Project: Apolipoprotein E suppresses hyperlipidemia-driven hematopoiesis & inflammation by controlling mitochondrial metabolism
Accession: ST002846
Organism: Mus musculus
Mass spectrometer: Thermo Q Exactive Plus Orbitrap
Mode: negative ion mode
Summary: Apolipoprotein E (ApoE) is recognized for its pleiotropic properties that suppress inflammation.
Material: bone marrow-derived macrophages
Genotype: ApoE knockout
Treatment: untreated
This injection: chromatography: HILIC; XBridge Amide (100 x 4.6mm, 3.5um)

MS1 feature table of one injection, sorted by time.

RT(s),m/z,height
456,380.4893,3.2e4
458,74.9403,6.1e5
458,355.9847,2.4e5
458,330.4817,2.2e5
458,462.9898,1.8e5
458,248.9794,1.7e5
458,354.9863,1.6e5
458,695.3374,1.4e5
458,331.4801,1.3e5
458,463.9880,1.1e5
458,407.9896,1.0e5
458,435.4897,8.3e4
458,837.0159,8.2e4
458,382.4865,7.2e4
458,384.4837,6.6e4
458,659.3342,6.5e4
458,445.9875,6.4e4
458,516.6586,5.9e4
458,838.6797,5.8e4
458,501.6530,5.7e4
458,289.1213,4.3e4
458,302.9814,3.5e4
458,187.0726,3.3e4
458,463.6556,3.2e4
460,146.0460,3.8e5
460,128.0304,2.4e5
460,129.0325,1.1e5
460,63.9926,1.0e5
460,128.0756,8.6e4
460,61.9867,8.5e4
460,138.8603,8.1e4
460,150.0231,6.3e4
460,127.7366,4.2e4
460,100.0404,3.8e4
460,159.8869,3.6e4
460,145.0701,3.5e4
460,156.0304,3.4e4
460,112.9826,3.2e4
461,136.8632,6.7e5
461,112.9857,2.8e5
461,145.0620,2.5e5
461,110.9855,1.5e5
461,98.9839,1.1e5
461,258.9755,1.1e5
461,124.9915,1.1e5
461,192.0667,8.4e4
461,209.0951,6.3e4
461,200.9513,6.1e4
461,128.3348,4.7e4
463,198.9544,1.0e6
463,158.0824,9.0e5
463,157.0507,8.7e5
463,132.8864,7.1e5
463,330.9192,6.2e5
463,229.1445,5.3e5
463,254.9386,4.9e5
463,173.0457,4.9e5
463,144.8698,4.3e5
463,146.8668,4.3e5
463,164.0354,3.8e5
463,129.0195,3.4e5
463,102.0196,3.1e5
463,251.9452,3.0e5
463,312.9086,2.7e5
463,253.9417,2.4e5
463,128.0404,2.2e5
463,197.9581,2.2e5
463,217.0484,2.0e5
463,234.9310,2.0e5
463,225.0898,1.8e5
463,172.0982,1.7e5
463,276.9317,1.7e5
463,144.0303,1.6e5
463,148.8638,1.6e5
463,171.0777,1.5e5
463,115.0037,1.5e5
463,126.0310,1.4e5
463,329.9230,1.4e5
463,258.9209,1.3e5
463,127.9963,1.1e5
463,236.9281,9.6e4
463,99.0087,9.5e4
463,199.9541,9.5e4
465,277.0072,1.1e6
465,132.9544,1.1e6
465,251.1057,1.0e6
465,175.0014,1.0e6
465,166.8357,9.6e5
465,257.1395,9.5e5
465,203.0927,9.4e5
465,241.0305,9.3e5
465,276.9781,9.2e5
465,159.0301,8.6e5
465,235.0451,7.5e5
465,273.1344,6.8e5
465,245.1030,6.6e5
465,229.1081,6.5e5
465,189.0769,6.4e5
465,145.0871,6.1e5
465,161.0821,6.0e5
